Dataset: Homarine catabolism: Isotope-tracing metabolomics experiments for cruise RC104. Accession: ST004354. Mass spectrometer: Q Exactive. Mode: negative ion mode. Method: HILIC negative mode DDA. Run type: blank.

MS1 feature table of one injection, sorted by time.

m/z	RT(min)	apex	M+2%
214.0804	2.52	1.3e5	-
61.9952	2.58	1.7e6	-
162.9590	2.58	1.3e5	-
62.9960	2.61	1.5e6	-
61.9870	2.61	8.4e5	-
61.0007	2.61	1.3e5	-
61.9870	2.78	1.7e6	-
61.9952	2.85	1.6e6	-
106.0397	2.85	1.2e6	-
107.0350	2.85	2.4e5	-
83.0237	2.87	3.4e5	-
61.9870	2.91	9.8e5	-
61.0004	2.91	1.3e5	-
61.9870	3.05	1.0e6	-
107.0350	3.11	2.6e5	-
132.0555	3.11	1.4e5	-
61.0007	3.13	1.2e5	-
124.9902	3.15	5.4e5	-
96.9588	3.17	1.9e5	-
61.0004	3.17	1.3e5	-
214.0806	3.22	1.3e5	-
91.0288	3.29	1.5e5	-
82.0397	3.29	1.3e5	-
83.0237	3.38	4.4e5	-
61.9870	3.42	1.0e6	-
214.0808	3.42	1.4e5	-
214.0804	3.55	1.4e5	-
133.9905	3.57	1.7e5	-
61.9953	3.62	1.7e6	-
61.9870	3.64	1.2e6	-
61.0004	3.64	1.3e5	-
214.0809	3.66	1.5e5	-
61.0006	3.77	1.3e5	-
61.9953	3.83	1.5e6	-
61.9870	3.86	1.1e6	-
87.0438	3.87	2.9e5	-
61.0004	3.92	1.2e5	-
61.9953	3.94	1.5e6	-
107.0350	4.03	2.6e5	-
93.0445	4.05	2.3e5	-
137.0345	4.07	6.2e5	-
61.9870	4.11	1.2e6	-
61.0007	4.13	1.2e5	-
214.0807	4.18	1.3e5	-
110.9745	4.31	2.6e5	-
61.9870	4.36	1.2e6	-
107.0350	4.38	2.6e5	-
214.0808	4.38	1.5e5	-
132.0555	4.38	1.4e5	-
61.0006	4.41	1.3e5	-
82.9528	4.43	3.1e5	-
84.9499	4.45	1.1e5	-
61.0007	4.49	1.2e5	-
214.0805	4.69	1.4e5	-
61.0005	4.71	1.3e5	-
107.0350	4.75	3.6e5	-
132.0555	4.78	1.8e5	-
106.0397	4.85	1.6e6	-
83.0237	4.85	3.1e5	-
91.0288	4.85	2.0e5	-
145.0508	4.85	1.2e5	-
214.0805	4.93	1.4e5	-
214.0809	5.02	1.3e5	-
93.0000	5.20	1.2e5	-
61.0008	5.29	1.1e5	-
61.0005	5.42	1.6e5	-
61.0007	5.47	1.6e5	-
214.0809	5.49	1.6e5	-
146.9648	5.54	1.0e6	-
61.1149	5.54	1.1e5	-
243.8989	5.56	2.9e5	-
241.8985	5.56	1.2e5	-
61.9870	5.58	1.6e7	1
62.9960	5.58	2.0e6	-
209.9484	5.58	5.8e5	15
61.9951	5.60	2.1e6	-
248.8932	5.62	1.5e5	-
61.1149	5.69	1.1e5	-
106.0397	5.78	6.5e5	-
107.0350	5.78	1.3e5	-
61.0007	6.29	1.2e5	-
214.0809	6.39	1.3e5	-
107.0350	6.47	1.2e5	-
81.0445	6.56	2.7e5	-
61.9953	6.58	1.5e6	-
61.0005	6.58	1.2e5	-
106.0397	6.65	7.9e5	-
214.0800	6.65	1.2e5	-
132.0555	6.65	1.1e5	-
61.9952	6.67	1.5e6	-
61.9951	6.70	1.6e6	-
94.9793	6.73	2.2e6	-
214.0807	6.84	1.4e5	-
107.0350	6.87	1.9e5	-
61.9951	6.89	1.8e6	-
61.0005	6.92	1.4e5	-
89.0230	6.98	5.3e6	1
62.9960	7.03	1.7e6	-
61.9870	7.05	1.9e6	-
61.9951	7.10	1.7e6	-
